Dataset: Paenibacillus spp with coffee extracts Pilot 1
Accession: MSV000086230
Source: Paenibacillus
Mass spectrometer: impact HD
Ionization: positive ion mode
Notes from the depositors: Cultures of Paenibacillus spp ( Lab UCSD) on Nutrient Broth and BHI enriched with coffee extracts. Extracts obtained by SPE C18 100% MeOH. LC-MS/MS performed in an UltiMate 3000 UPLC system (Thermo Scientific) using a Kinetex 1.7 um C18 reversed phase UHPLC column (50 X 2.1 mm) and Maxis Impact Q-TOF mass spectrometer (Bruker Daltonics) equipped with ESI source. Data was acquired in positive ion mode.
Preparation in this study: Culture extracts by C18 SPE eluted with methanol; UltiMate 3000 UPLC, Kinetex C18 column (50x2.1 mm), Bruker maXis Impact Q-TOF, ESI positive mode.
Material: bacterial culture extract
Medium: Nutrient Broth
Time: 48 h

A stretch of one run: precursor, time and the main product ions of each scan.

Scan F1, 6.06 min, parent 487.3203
{"peaks": [[487.3199, 999], [186.9749, 13], [466.2962, 12], [172.9585, 10], [214.9539, 8], [184.8703, 7], [104.9642, 6], [466.7974, 6], [255.2136, 5]]}

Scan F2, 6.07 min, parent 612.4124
{"peaks": [[612.4119, 999], [583.3897, 14], [582.3749, 8], [228.9687, 5]]}

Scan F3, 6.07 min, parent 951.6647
{"peaks": [[951.6640, 999]]}

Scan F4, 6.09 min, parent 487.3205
{"peaks": [[487.3198, 999], [466.7982, 13], [466.2984, 11], [186.9760, 8], [104.9634, 5]]}

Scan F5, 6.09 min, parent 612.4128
{"peaks": [[612.4125, 999], [611.3886, 28], [611.8909, 17]]}

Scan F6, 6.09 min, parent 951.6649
{"peaks": [[951.6646, 999]]}

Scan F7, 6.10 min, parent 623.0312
{"peaks": [[540.0035, 999], [623.0316, 739], [477.9850, 404], [558.0144, 289], [393.9626, 253], [475.9893, 216], [455.9818, 193], [413.9705, 143], [415.9647, 137], [331.9431, 120], [541.0046, 95], [289.9317, 94], [351.9515, 87], [457.9772, 65], [353.9486, 53], [287.9351, 52], [311.9368, 50], [395.9600, 48], [290.9149, 47], [309.9414, 45], [125.9651, 44], [291.9285, 41], [269.9238, 41], [373.9565, 40], [352.9341, 39], [349.9566, 36], [274.9200, 36], [478.9826, 35]]}

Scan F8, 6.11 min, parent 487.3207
{"peaks": [[487.3200, 999], [466.2951, 12], [104.9646, 6], [184.8690, 6], [172.9589, 5]]}

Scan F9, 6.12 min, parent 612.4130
{"peaks": [[612.4125, 999], [611.3965, 10], [611.8978, 8]]}

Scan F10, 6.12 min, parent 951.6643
{"peaks": [[951.6642, 999]]}

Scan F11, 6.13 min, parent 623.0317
{"peaks": [[540.0035, 999], [623.0311, 755], [477.9846, 381], [558.0142, 272], [393.9637, 211], [475.9895, 181], [455.9832, 180], [413.9697, 151], [415.9651, 126], [331.9426, 119], [351.9505, 110], [541.0058, 95], [289.9319, 64], [457.9795, 61], [287.9356, 59], [478.9837, 49], [333.9400, 45], [311.9346, 45], [373.9577, 38], [353.9459, 37], [395.9580, 37], [125.9654, 34], [291.9260, 33], [352.9359, 32]]}

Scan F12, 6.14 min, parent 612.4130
{"peaks": [[612.4130, 999], [228.9671, 6]]}

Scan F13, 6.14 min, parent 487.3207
{"peaks": [[487.3208, 999], [466.7988, 11], [186.9758, 8], [466.2953, 6]]}

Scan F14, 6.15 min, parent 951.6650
{"peaks": [[951.6652, 999], [949.6555, 7]]}

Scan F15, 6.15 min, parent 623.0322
{"peaks": [[540.0038, 999], [623.0310, 684], [477.9855, 361], [558.0142, 329], [393.9637, 243], [475.9900, 229], [455.9836, 203], [413.9702, 145], [331.9432, 128], [415.9679, 122], [541.0057, 108], [351.9519, 82], [289.9313, 78], [457.9792, 63], [353.9478, 59], [373.9543, 58], [269.9248, 55], [291.9248, 48], [287.9350, 47], [333.9375, 46], [290.9170, 46], [329.9484, 46], [311.9368, 40], [478.9801, 39], [391.9694, 36], [395.9617, 34], [125.9648, 34], [411.9751, 34]]}

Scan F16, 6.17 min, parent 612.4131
{"peaks": [[612.4124, 999], [582.3839, 9], [610.7164, 7], [175.1111, 7], [609.3404, 6]]}

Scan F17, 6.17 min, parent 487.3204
{"peaks": [[487.3191, 999], [184.8699, 21], [186.9785, 16], [104.9651, 16], [214.9498, 14], [172.9588, 12], [466.2973, 12], [128.9274, 11], [484.4660, 11], [466.8010, 10], [254.9673, 10], [228.2156, 9], [379.1630, 8]]}

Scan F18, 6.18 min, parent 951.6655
{"peaks": [[951.6652, 999], [949.6408, 52], [949.1152, 8], [948.6008, 7]]}

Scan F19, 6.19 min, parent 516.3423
{"peaks": [[516.3421, 999], [123.0917, 18], [444.3814, 15], [495.3199, 13], [301.1990, 12], [228.9680, 11], [513.5045, 10], [446.3881, 7], [214.9498, 7], [172.9608, 6], [256.2506, 6], [495.8162, 6], [184.8677, 5]]}

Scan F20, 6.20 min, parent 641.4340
{"peaks": [[641.4337, 999], [612.4146, 32], [611.4028, 14], [117.0641, 9], [612.9199, 8], [611.9139, 8], [301.2009, 6], [228.9660, 6], [128.9298, 6], [613.4166, 6]]}

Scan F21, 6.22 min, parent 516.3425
{"peaks": [[516.3419, 999], [495.3179, 15], [495.8178, 9], [301.2017, 8], [123.0907, 8], [214.9509, 7], [444.3767, 6]]}

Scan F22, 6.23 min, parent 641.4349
{"peaks": [[641.4346, 999], [175.1109, 7], [612.4142, 7], [117.0628, 6], [611.4042, 6]]}

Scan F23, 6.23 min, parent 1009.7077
{"peaks": [[1009.7073, 999], [1009.5919, 8]]}

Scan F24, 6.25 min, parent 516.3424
{"peaks": [[516.3420, 999], [495.3198, 15], [495.8215, 9], [444.3794, 7], [301.1992, 6], [496.3218, 5]]}

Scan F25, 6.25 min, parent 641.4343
{"peaks": [[641.4342, 999], [117.0657, 6]]}

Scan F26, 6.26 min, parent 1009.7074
{"peaks": [[1009.7077, 999]]}

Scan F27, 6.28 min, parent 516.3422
{"peaks": [[516.3416, 999], [495.3188, 13], [495.8197, 9], [228.9648, 7], [123.0892, 7], [444.3775, 6]]}

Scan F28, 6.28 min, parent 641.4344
{"peaks": [[641.4339, 999], [611.4030, 7]]}

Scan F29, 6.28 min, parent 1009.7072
{"peaks": [[1009.7068, 999], [1007.6915, 7]]}

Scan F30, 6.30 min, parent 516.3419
{"peaks": [[516.3414, 999], [123.0907, 26], [214.9521, 15], [495.3205, 13], [228.9657, 10], [446.3914, 10], [444.3811, 9], [445.3792, 8], [495.8210, 8], [381.2843, 7], [184.8682, 5]]}

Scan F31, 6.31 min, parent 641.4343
{"peaks": [[641.4337, 999], [611.3992, 8], [117.0646, 6]]}

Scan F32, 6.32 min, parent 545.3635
{"peaks": [[545.3632, 999], [516.3387, 19], [104.9645, 16], [524.3381, 10], [186.9747, 10], [524.8495, 7], [516.8445, 7], [472.4067, 6]]}

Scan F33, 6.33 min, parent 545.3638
{"peaks": [[545.3632, 999], [104.9649, 20], [524.3426, 15], [228.9671, 8], [524.8383, 7], [123.0912, 6], [186.9757, 5]]}

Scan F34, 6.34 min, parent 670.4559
{"peaks": [[670.4556, 999], [641.4315, 22], [641.9357, 12], [519.2591, 8], [545.3678, 8], [636.3936, 7], [640.4255, 7], [117.0624, 7], [240.9525, 6], [228.9677, 5], [172.9591, 5], [667.0873, 5]]}

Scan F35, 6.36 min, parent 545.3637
{"peaks": [[545.3637, 999], [524.3376, 11], [524.8391, 8]]}

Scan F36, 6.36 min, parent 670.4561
{"peaks": [[670.4559, 999], [519.2632, 7], [641.4299, 5]]}

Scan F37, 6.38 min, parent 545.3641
{"peaks": [[545.3641, 999], [524.3406, 12], [524.8425, 9]]}

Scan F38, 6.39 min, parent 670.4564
{"peaks": [[670.4553, 999], [117.0639, 5]]}

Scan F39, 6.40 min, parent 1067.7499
{"peaks": [[1067.7496, 999], [1065.7441, 6]]}

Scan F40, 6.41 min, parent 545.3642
{"peaks": [[545.3636, 999], [524.3392, 10], [524.8429, 10]]}

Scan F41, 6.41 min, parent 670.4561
{"peaks": [[670.4557, 999], [640.4220, 8]]}

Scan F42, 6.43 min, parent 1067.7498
{"peaks": [[1067.7480, 999], [1065.7379, 19], [228.9688, 11], [254.9751, 6]]}

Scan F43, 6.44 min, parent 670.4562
{"peaks": [[670.4560, 999], [640.4306, 12], [519.2552, 9], [668.7701, 8]]}

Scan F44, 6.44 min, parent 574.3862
{"peaks": [[574.3856, 999], [545.3649, 44], [545.8624, 23], [553.3627, 9], [519.2593, 9], [572.0301, 8], [553.8629, 7], [228.9660, 6], [571.6914, 6], [214.9497, 6], [571.3642, 5]]}

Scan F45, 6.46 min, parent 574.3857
{"peaks": [[574.3854, 999], [553.3608, 13], [545.3660, 7], [553.8616, 6], [157.0989, 6]]}

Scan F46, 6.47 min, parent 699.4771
{"peaks": [[699.4767, 999], [670.4597, 38], [670.9572, 21], [669.4390, 12], [117.0666, 8], [671.4697, 7], [214.9510, 7], [228.9676, 6], [669.9495, 6]]}

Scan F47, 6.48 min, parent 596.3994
{"peaks": [[596.3996, 999], [310.2973, 32], [228.9660, 32], [214.9507, 24], [519.2586, 18], [327.3297, 16], [585.3747, 14], [585.8731, 11], [186.9747, 10], [575.8786, 9], [157.1010, 9], [200.9344, 9], [184.8688, 8], [575.3813, 8], [240.9559, 8], [309.3159, 7], [128.9278, 7], [308.8704, 7], [594.5962, 7], [254.9679, 6], [278.9315, 6], [593.3586, 6], [104.9634, 5], [378.9711, 5], [445.3624, 5], [566.3979, 5]]}

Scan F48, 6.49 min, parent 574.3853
{"peaks": [[574.3852, 999], [553.3627, 11], [553.8616, 7]]}

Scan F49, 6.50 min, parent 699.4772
{"peaks": [[699.4769, 999], [670.4532, 6], [669.4462, 5]]}

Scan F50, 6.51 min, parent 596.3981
{"peaks": [[596.3991, 999], [228.9675, 43], [310.3002, 34], [519.2544, 30], [585.3752, 29], [214.9519, 28], [327.3268, 23], [309.3146, 17], [585.8820, 15], [308.8678, 14], [226.8608, 13], [574.3859, 13], [157.1001, 12], [128.9288, 12], [184.8702, 10], [593.5990, 10], [594.6095, 9], [172.9562, 8], [567.0465, 8], [311.2943, 8]]}

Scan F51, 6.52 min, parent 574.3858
{"peaks": [[574.3855, 999], [553.3611, 10], [553.8654, 8]]}
